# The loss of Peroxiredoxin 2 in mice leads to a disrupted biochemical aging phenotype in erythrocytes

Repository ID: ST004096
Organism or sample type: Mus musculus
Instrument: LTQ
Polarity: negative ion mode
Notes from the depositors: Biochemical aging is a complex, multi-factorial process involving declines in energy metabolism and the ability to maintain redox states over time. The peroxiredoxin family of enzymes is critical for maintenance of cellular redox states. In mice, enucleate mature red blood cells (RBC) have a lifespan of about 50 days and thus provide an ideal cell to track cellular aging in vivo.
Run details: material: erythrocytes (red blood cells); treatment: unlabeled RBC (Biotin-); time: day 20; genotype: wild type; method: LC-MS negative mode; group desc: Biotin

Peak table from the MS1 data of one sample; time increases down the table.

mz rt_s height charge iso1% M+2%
420.8 245 1.8e3 1 28 -
402.8 245 1.8e3 - - -
479.4 245 1.3e3 - - -
500.6 245 1.2e3 - - -
584.4 245 1.1e3 - - -
444.6 245 1.0e3 - - -
418.6 245 4.5e3 - - -
293.2 245 1.6e3 - - -
434.4 245 1.4e3 - - -
430.6 245 1.4e3 - - -
379.8 245 1.2e3 - - -
405.5 245 1.2e3 - - -
475.2 245 1.1e3 - - -
425.6 245 1.0e3 - - -
583.1 245 9.8e2 - - -
541.5 245 9.6e2 - - -
272.9 245 2.7e3 - - -
605.2 245 2.2e3 - - -
365.2 245 1.4e3 - - -
343.9 245 1.3e3 - - -
533.0 245 1.2e3 - - -
431.3 245 1.2e3 - - -
638.0 245 1.2e3 - - -
480.4 245 1.1e3 - - -
262.2 245 1.1e3 - - -
502.9 245 1.0e3 - - -
301.8 246 2.9e3 - - -
268.2 246 2.0e3 - - -
482.2 246 1.6e3 - - -
258.3 246 1.3e3 - - -
674.3 246 1.2e3 - - -
398.6 246 1.0e3 - - -
280.3 246 1.0e3 - - -
144.4 246 1.1e4 - - -
313.2 246 5.3e3 - - -
587.7 246 5.2e3 1 60 -
228.2 246 3.3e3 - - -
266.5 246 1.6e3 - - -
588.0 247 5.5e3 1 58 -
686.3 247 1.8e3 1 61 -
481.2 247 1.1e3 - - -
429.6 247 1.0e3 - - -
554.3 247 9.7e2 - - -
604.0 247 5.0e3 - - -
170.2 247 2.4e3 - - -
605.9 247 9.6e2 - - -
478.2 247 9.5e2 - - -
416.9 248 1.5e3 - - -
404.7 248 1.4e3 - - -
389.8 248 1.4e3 - - -
327.0 248 1.3e3 - - -
310.3 248 1.2e3 - - -
461.9 248 1.1e3 - - -
240.2 248 9.7e2 - - -
281.2 248 9.7e3 - - -
345.5 248 1.5e3 - - -
328.6 249 2.1e3 - - -
239.1 249 1.7e3 - - -
246.2 249 1.6e3 - - -
456.1 249 1.6e3 - - -
462.6 249 1.4e3 - - -
454.2 249 1.4e3 - - -
477.4 249 1.1e3 - - -
479.9 249 1.1e3 - - -
575.9 249 1.1e3 - - -
519.5 249 1.0e3 - - -
529.8 249 9.4e2 - - -
372.9 249 2.1e3 - - -
331.6 249 1.4e3 - - -
301.0 249 1.2e3 - - -
546.1 249 1.0e3 - - -
242.3 249 2.1e3 - - -
342.8 249 1.6e3 - - -
350.5 249 1.2e3 - - -
406.5 249 1.2e3 - - -
238.0 249 1.2e3 - - -
540.7 249 1.2e3 - - -
300.5 249 1.0e3 - - -
495.7 249 1.0e3 - - -
699.9 249 1.0e3 - - -
260.1 249 9.6e2 - - -
426.6 249 9.5e2 - - -
162.1 250 5.9e3 - - -
417.2 250 1.4e3 - - -
435.5 250 1.2e3 - - -
428.2 250 1.0e3 - - -
582.6 250 1.0e3 - - -
435.9 250 1.3e3 - - -
422.1 250 1.2e3 - - -
444.9 250 1.1e3 - - -
337.1 250 9.7e2 - - -
313.2 251 6.4e3 1 31 -
445.5 251 1.0e3 - - -
453.7 251 9.4e2 - - -
242.7 251 3.5e3 - - -
387.2 251 1.5e3 - - -
366.5 251 1.3e3 - - -
419.5 251 1.2e3 - - -
474.6 251 1.1e3 - - -
473.4 251 1.0e3 - - -
244.9 252 2.3e3 - - -
476.4 252 1.5e3 - - -
586.2 252 1.3e3 - - -
437.5 252 1.1e3 - - -
399.9 252 1.1e3 - - -
335.3 252 1.0e3 - - -
308.2 252 9.3e2 - - -
673.1 252 1.2e3 - - -
478.5 252 1.2e3 - - -
562.7 252 1.2e3 - - -
321.4 252 1.1e3 - - -
454.6 252 1.1e3 - - -
354.7 252 1.1e3 - - -
258.5 252 1.1e3 - - -
408.9 252 9.3e2 - - -
502.3 253 3.4e3 1 29 -
524.3 253 1.8e3 1 47 -
429.2 253 1.5e3 - - -
435.1 253 1.5e3 - - -
628.9 253 1.3e3 - - -
374.6 253 1.2e3 - - -
392.6 253 2.0e3 1 29 -
372.7 253 1.9e3 - - -
327.1 253 1.8e3 - - -
396.3 253 1.4e3 - - -
412.6 253 1.3e3 1 44 -
338.6 253 9.7e2 - - -
669.2 253 9.2e2 - - -
574.9 254 1.2e3 - - -
464.8 254 1.0e3 - - -
325.0 254 9.5e2 - - -
600.1 254 9.4e2 - - -
387.7 254 1.7e3 - - -
436.6 254 1.4e3 - - -
448.8 254 1.3e3 - - -
531.3 254 1.3e3 - - -
431.2 254 9.7e2 - - -
535.6 254 9.3e2 - - -
300.6 255 1.8e3 - - -
456.6 255 1.6e3 - - -
460.5 255 1.4e3 - - -
370.1 255 1.4e3 - - -
235.1 255 1.3e3 - - -
518.4 255 1.1e3 1 50 -
576.3 255 9.8e2 - - -
274.4 255 9.7e2 - - -
564.2 255 9.5e2 - - -
542.6 255 9.3e2 - - -
144.4 255 4.0e3 - - -
440.5 255 3.6e3 - - -
396.6 255 2.1e3 - - -
434.0 255 1.6e3 - - -
524.0 255 1.5e3 - - -
498.6 255 1.3e3 - - -
353.0 255 1.3e3 - - -
377.8 255 1.2e3 - - -
528.3 255 1.1e3 - - -
386.1 255 1.0e3 - - -
656.3 255 9.4e2 1 57 -
415.6 255 9.4e2 - - -
272.5 255 2.5e3 - - -
350.7 255 1.7e3 - - -
480.8 255 1.6e3 - - -
365.4 255 1.2e3 - - -
584.7 255 9.9e2 - - -
266.5 256 1.7e3 - - -
222.3 256 1.5e3 - - -
442.7 256 1.2e3 - - -
376.4 256 1.2e3 - - -
421.2 256 1.2e3 - - -
557.1 256 1.0e3 - - -
403.0 256 9.7e2 - - -
253.2 256 9.4e3 - - -
228.2 256 4.1e3 - - -
524.5 256 2.2e3 - - -
265.1 256 1.6e3 - - -
485.8 256 1.2e3 - - -
344.1 256 1.2e3 - - -
388.8 256 1.0e3 - - -
367.6 256 9.7e2 - - -
418.1 257 2.9e3 - - -
156.3 257 2.4e3 - - -
267.1 257 1.8e3 - - -
250.2 257 1.5e3 - - -
395.8 257 1.5e3 - - -
363.3 257 1.5e3 - - -
582.4 257 1.4e3 1 47 -
303.4 257 1.4e3 - - -
442.4 257 1.3e3 - - -
546.1 257 1.2e3 - - -
471.2 257 1.1e3 - - -
435.7 257 1.1e3 - - -
260.0 257 9.3e2 - - -
197.1 257 3.8e3 - - -
286.7 257 2.4e3 - - -
502.1 257 2.0e3 - - -
424.6 257 1.3e3 - - -
397.8 257 1.1e3 - - -
474.7 257 9.7e2 - - -
515.9 257 9.3e2 - - -
414.5 258 1.6e3 - - -
392.6 258 1.5e3 - - -
384.2 258 1.4e3 - - -
413.4 258 1.2e3 - - -
545.2 258 1.1e3 - - -
445.3 258 1.0e3 - - -
362.3 258 1.0e3 - - -
412.1 258 9.9e2 - - -
282.3 258 2.0e3 - - -
314.6 258 1.9e3 - - -
341.0 258 1.3e3 - - -
386.8 258 1.2e3 - - -
325.2 258 1.0e3 - - -
500.6 259 1.5e3 - - -
365.2 259 1.2e3 - - -
561.1 259 9.4e2 - - -
540.1 259 9.3e2 - - -
418.5 259 4.4e3 1 24 22
370.6 259 1.8e3 - - -
407.6 259 1.5e3 - - -
326.1 259 1.2e3 - - -
668.5 259 1.1e3 - - -
458.3 259 1.0e3 - - -
411.1 259 9.3e2 - - -
128.2 260 2.0e3 - - -
332.6 260 1.3e3 - - -
402.1 260 1.2e3 - - -
449.6 260 9.6e2 - - -
345.7 260 1.4e3 - - -
303.1 260 1.1e3 - - -
393.9 260 1.1e3 - - -
527.6 260 1.1e3 - - -
503.1 260 1.0e3 - - -
559.5 260 9.9e2 - - -
652.6 260 9.2e2 - - -
416.3 260 2.7e3 - - -
327.4 260 1.3e3 - - -
380.2 260 9.8e2 - - -
417.2 261 2.4e3 - - -
415.7 261 2.2e3 - - -
266.5 261 1.6e3 - - -
328.5 261 1.5e3 - - -
426.9 261 1.2e3 - - -
447.7 261 1.1e3 - - -
633.5 261 1.0e3 - - -
409.5 261 9.8e2 - - -
372.0 261 9.7e2 - - -
468.6 261 9.3e2 - - -
261.2 261 3.8e3 - - -
339.4 261 1.5e3 - - -
268.5 261 1.4e3 - - -
462.4 261 1.3e3 - - -
385.8 261 1.1e3 - - -
367.6 261 9.9e2 - - -
471.8 261 9.8e2 - - -
570.2 261 9.7e2 - - -
243.0 262 5.5e3 - - -
286.5 262 1.6e3 - - -
274.4 262 1.5e3 - - -
296.2 262 1.2e3 - - -
430.9 262 1.1e3 - - -
301.0 262 1.0e3 - - -
630.9 262 9.3e2 - - -
248.1 262 2.2e3 - - -
258.9 262 1.7e3 - - -
345.4 262 1.5e3 - - -
378.1 262 1.1e3 - - -
403.5 262 1.1e3 - - -
228.4 263 5.7e3 - - -
617.7 263 2.4e3 - - -
639.4 263 2.2e3 1 57 -
661.8 263 1.3e3 1 44 27
555.9 263 1.2e3 - - -
534.2 263 9.8e3 1 32 8
316.6 263 3.1e3 - - -
618.5 263 1.8e3 - - -
623.2 263 1.7e3 - - -
655.3 263 1.4e3 - - -
585.9 263 1.4e3 - - -
671.2 263 1.1e3 - - -
399.4 264 2.0e3 - - -
225.2 264 2.6e3 - - -
142.3 264 1.7e3 - - -
313.9 264 1.6e3 - - -
478.3 264 1.4e3 - - -
529.1 264 9.2e2 - - -
484.5 265 1.8e3 - - -
287.1 265 1.5e3 - - -
428.1 265 1.0e3 - - -
238.3 265 1.0e3 - - -
374.6 265 3.8e3 1 17 -
440.3 265 3.3e3 - - -
312.9 265 3.3e3 - - -
436.8 265 1.5e3 - - -
309.1 265 1.9e3 - - -
396.1 265 1.6e3 - - -
456.4 265 1.6e3 - - -
393.7 265 1.2e3 - - -
508.3 265 1.0e3 - - -
520.7 265 9.8e2 - - -
484.7 265 9.3e2 - - -
344.2 265 9.2e2 - - -
206.2 266 6.1e3 - - -
417.5 266 1.6e3 - - -
419.4 266 1.6e3 - - -
462.7 266 1.4e3 - - -
474.6 266 1.4e3 - - -
398.7 266 1.2e3 - - -
467.8 266 1.1e3 - - -
494.6 266 1.1e3 - - -
461.0 266 1.1e3 - - -
309.4 266 1.1e3 - - -
448.1 266 9.3e2 - - -
478.8 266 9.3e2 - - -
312.2 266 2.5e3 - - -
384.8 266 1.3e3 - - -
386.6 266 1.3e3 - - -
491.7 266 1.1e3 - - -
442.5 266 1.1e3 - - -
531.0 266 1.0e3 - - -
259.3 266 9.7e2 - - -
606.4 266 9.6e2 - - -
347.2 267 6.0e3 - - -
517.8 267 1.0e3 - - -
338.3 267 9.7e2 - - -
361.9 267 7.9e3 1 28 -
431.9 267 4.9e3 1 25 29
257.2 267 2.8e3 - - -
515.7 267 2.2e3 1 38 -
361.1 267 2.1e3 - - -
537.6 267 2.0e3 - - -
331.6 268 2.7e3 - - -
262.3 268 1.6e3 - - -
192.2 268 1.4e3 - - -
373.2 268 1.2e3 - - -
245.9 268 1.2e3 - - -
239.1 268 4.9e3 1 27 -
343.4 268 1.5e3 - - -
358.9 268 1.3e3 - - -
252.0 268 1.3e3 - - -
303.0 268 1.3e3 - - -
472.0 268 1.3e3 - - -
431.3 268 1.3e3 - - -
387.1 269 1.4e3 - - -
398.8 269 1.3e3 - - -
368.7 269 1.1e3 - - -
719.1 269 9.8e2 - - -
578.3 269 9.3e2 - - -
105.9 269 3.6e3 - - -
250.2 269 2.3e3 - - -
367.4 269 1.9e3 - - -
484.5 269 1.8e3 - - -
429.0 269 1.4e3 - - -
476.6 269 1.4e3 - - -
376.2 269 1.4e3 - - -
404.4 269 1.3e3 - - -
469.3 269 1.2e3 - - -
379.0 269 1.1e3 - - -
380.7 269 1.1e3 - - -
480.3 269 1.1e3 - - -
437.5 269 1.0e3 - - -
304.0 269 1.0e3 - - -
374.5 269 9.7e2 - - -
242.6 270 4.3e3 - - -
414.8 270 1.5e3 - - -
559.4 270 1.5e3 - - -
358.4 270 1.4e3 - - -
508.6 270 1.2e3 1 49 -
562.0 270 1.1e3 - - -
342.9 270 1.1e3 - - -
416.3 270 1.1e3 - - -
489.7 270 1.0e3 - - -
702.0 270 9.5e2 - - -
396.5 270 2.2e3 - - -
345.5 270 2.1e3 1 35 -
409.5 270 1.4e3 - - -
503.6 270 1.2e3 - - -
332.6 270 1.9e3 - - -
436.6 270 1.6e3 - - -
462.8 270 1.6e3 - - -
454.3 270 1.5e3 - - -
407.8 270 1.4e3 - - -
455.7 270 1.2e3 - - -
597.4 270 1.1e3 - - -
474.4 270 1.1e3 - - -
566.5 270 1.0e3 - - -
579.4 270 9.2e2 - - -
477.8 271 1.6e3 - - -
344.6 271 1.5e3 - - -
447.5 271 1.3e3 - - -
464.4 271 1.3e3 - - -
539.9 271 1.2e3 - - -
420.5 271 1.1e3 - - -
435.7 271 1.1e3 - - -
421.4 271 1.0e3 - - -
466.8 271 9.5e2 - - -
264.2 271 1.8e3 - - -
478.2 271 1.5e3 - - -
448.9 271 1.0e3 - - -
470.4 271 1.0e3 - - -
